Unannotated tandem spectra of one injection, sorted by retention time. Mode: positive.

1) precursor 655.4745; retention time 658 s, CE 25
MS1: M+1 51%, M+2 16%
ProductMz = 154.9781,229.0864,339.2868,655.4691
Int. = 46,100,51,91

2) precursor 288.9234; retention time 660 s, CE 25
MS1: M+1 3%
ProductMz = 90.9776,220.9355
Int. = 100,50

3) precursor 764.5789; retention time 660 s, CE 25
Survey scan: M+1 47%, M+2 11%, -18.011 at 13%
ProductMz = 102.1286,623.5029
Int. = 100,3

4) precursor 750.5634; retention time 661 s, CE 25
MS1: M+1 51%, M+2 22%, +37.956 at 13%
ProductMz = 88.1130
Int. = 100

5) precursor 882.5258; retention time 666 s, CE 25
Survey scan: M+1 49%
ProductMz = 465.2386,530.2604,579.5329,580.5411,608.5725,669.5444,814.5362
Int. = 5,3,2,4,4,3,100

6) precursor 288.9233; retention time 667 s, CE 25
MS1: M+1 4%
ProductMz = 90.9776,220.9357,220.9607
Int. = 100,49,2

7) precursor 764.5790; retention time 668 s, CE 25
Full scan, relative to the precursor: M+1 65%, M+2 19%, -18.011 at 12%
ProductMz = 102.1287,184.0748,623.5073
Int. = 100,4,6

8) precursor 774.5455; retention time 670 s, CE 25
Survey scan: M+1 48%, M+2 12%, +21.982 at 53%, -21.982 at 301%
ProductMz = 95.0864,120.9670,145.9984,164.0091,184.0743,307.3009,414.2772,445.2717,463.2247,611.5430,633.5251,651.5377,731.5021,774.5442
Int. = 4,28,7,48,15,11,4,4,22,5,46,6,100,72

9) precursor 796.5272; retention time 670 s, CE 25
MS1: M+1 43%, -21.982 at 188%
ProductMz = 124.9386,167.9806,184.0742,185.9907,199.1229,230.2379,349.2125,499.0933,653.2516,655.5688,749.6189,753.4845,796.5247
Int. = 1,8,3,3,1,1,1,1,1,2,1,6,100

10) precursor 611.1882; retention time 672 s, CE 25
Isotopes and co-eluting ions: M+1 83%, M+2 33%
ProductMz = 91.0585,167.0562,239.0963,240.0968,285.0099,286.0108,299.0630,300.0642,307.3002,355.0710,356.0715,374.0813,419.9950,575.5045
Int. = 14,11,34,17,19,15,23,20,10,71,100,10,8,10

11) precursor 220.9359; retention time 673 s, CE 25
ProductMz = 81.0707,90.9776,93.0708,95.0864,161.0977,175.1119
Int. = 2,100,3,3,2,2

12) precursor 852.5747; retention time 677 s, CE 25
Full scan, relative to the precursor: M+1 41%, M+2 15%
ProductMz = 86.0972,95.0864,146.9825,184.0744,229.8998,478.3333,538.1035,551.5048,577.5246,578.5277,579.5370,601.5190,725.5131,784.5863
Int. = 12,3,45,6,3,4,3,14,3,5,46,42,50,100

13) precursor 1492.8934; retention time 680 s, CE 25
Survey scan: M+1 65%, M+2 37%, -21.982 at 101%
ProductMz = 810.6015,982.7195,1185.8018,1448.8700,1492.8950
Int. = 2,4,100,2,6

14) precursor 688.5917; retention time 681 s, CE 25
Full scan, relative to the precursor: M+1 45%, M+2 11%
ProductMz = 89.0609,102.1287,133.0865,177.1138,300.8214,310.3167,361.0269,433.0822,495.4084
Int. = 56,48,50,47,39,36,100,49,55

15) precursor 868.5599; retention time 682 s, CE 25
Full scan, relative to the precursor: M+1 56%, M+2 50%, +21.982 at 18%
ProductMz = 86.0974,90.0645,146.9825,467.2554,605.5519,627.5356,628.5373,751.5286,810.6020,810.7810,811.5978,868.5649
Int. = 12,3,36,2,15,47,3,43,100,2,3,4

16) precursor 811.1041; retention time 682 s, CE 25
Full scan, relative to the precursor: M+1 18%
ProductMz = 86.0974,90.0641,95.0864,146.9824,184.0743,467.2555,605.5533,627.5351,751.5278
Int. = 27,3,3,100,6,5,40,98,69

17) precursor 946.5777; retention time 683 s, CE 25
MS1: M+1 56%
ProductMz = 86.0974,90.0645,146.9825,314.0345,467.2579,605.5535,627.5360,628.5453,751.5283,810.6027,810.7809
Int. = 14,3,45,3,2,17,57,2,49,100,2

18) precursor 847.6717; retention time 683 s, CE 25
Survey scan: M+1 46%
ProductMz = 86.0971,184.0743,185.0771,788.6179,789.6210
Int. = 3,100,3,13,5

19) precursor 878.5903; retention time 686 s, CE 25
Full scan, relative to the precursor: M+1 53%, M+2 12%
ProductMz = 86.0973,90.0643,146.9823,504.3467,577.5229,578.5242,579.5276,603.5348,604.5397,605.5524,627.5350,751.5279,810.6011
Int. = 12,3,36,3,8,16,4,3,7,19,49,44,100

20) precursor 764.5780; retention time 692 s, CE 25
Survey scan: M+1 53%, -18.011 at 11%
ProductMz = 92.8599,102.1286,175.1098,184.0738,186.0464,286.8169,356.1507,623.5045,636.6462
Int. = 2,100,2,7,2,3,2,3,2

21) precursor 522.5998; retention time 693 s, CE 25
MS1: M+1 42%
ProductMz = 522.4146,522.5990,522.7470,522.7823
Int. = 1,100,1,1

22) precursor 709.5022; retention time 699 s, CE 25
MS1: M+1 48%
ProductMz = 90.9775,496.2741,552.3345,608.3973,641.5148,664.4557
Int. = 2,2,4,3,100,3

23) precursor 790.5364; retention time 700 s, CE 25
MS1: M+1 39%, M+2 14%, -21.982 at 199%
ProductMz = 167.9808,184.0742,185.0771,185.9908,329.2451,441.2403,443.2573,463.2214,506.2623,508.2820,605.5537,649.5245,747.4919,790.5364
Int. = 7,19,4,3,2,5,3,1,6,2,2,4,3,100

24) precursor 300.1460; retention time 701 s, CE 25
ProductMz = 89.0609,110.9421,133.0867,168.0488,197.2231,234.9634,265.1819,283.1773,300.1457
Int. = 2,1,3,2,1,2,2,2,100

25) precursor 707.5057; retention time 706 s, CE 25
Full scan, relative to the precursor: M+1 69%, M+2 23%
ProductMz = 98.2749,137.7057,227.1262,248.2723,301.5339,707.5006
Int. = 41,34,100,37,60,97

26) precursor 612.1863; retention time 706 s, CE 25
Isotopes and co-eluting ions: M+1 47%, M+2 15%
ProductMz = 91.0584,167.0566,239.0961,241.0933,285.0105,287.0086,299.0633,301.0603,313.2742,355.0711,356.0723,357.0693,417.0358,577.5182
Int. = 17,15,29,13,19,18,22,20,18,66,33,100,14,17

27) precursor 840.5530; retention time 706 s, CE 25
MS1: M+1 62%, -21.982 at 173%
ProductMz = 86.0974,106.9590,167.9803,184.0743,185.9915,210.1291,349.2114,436.3143,463.2231,471.2908,528.2507,536.3169,797.5097,840.5511
Int. = 2,2,6,32,3,2,3,2,6,2,6,2,3,100

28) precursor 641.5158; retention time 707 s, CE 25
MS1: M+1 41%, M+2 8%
ProductMz = 229.9705,303.2294,313.2753,337.2746,339.2909,359.2562,361.2708,641.5125
Int. = 1,1,1,1,1,1,1,100

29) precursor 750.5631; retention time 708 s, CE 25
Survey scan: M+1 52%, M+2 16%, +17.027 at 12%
ProductMz = 76.0331,88.1130,172.0948,181.1261,207.0603,383.7538,397.2325,452.7970,459.1733
Int. = 2,100,2,2,2,2,3,2,2

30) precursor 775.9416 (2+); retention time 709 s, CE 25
ProductMz = 86.2134,126.2119,132.9876,184.0738,352.0626,352.1091,634.2481,766.9325,775.9387,996.4965,996.7357,1199.8148,1307.7743,1528.8844
Int. = 3,3,4,5,52,4,3,11,100,3,4,67,4,7

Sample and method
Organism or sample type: Mus musculus
MS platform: Thermo Q Exactive Plus Orbitrap
Study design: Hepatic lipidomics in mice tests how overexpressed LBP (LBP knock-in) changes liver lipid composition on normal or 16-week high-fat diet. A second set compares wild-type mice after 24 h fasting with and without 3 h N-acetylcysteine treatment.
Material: liver
Treatment: high-fat diet
Method: positive mode, reversed phase C18
Genotype: LBP overexpression knock-in (LBP KI/KI)
Time: 16 weeks
Data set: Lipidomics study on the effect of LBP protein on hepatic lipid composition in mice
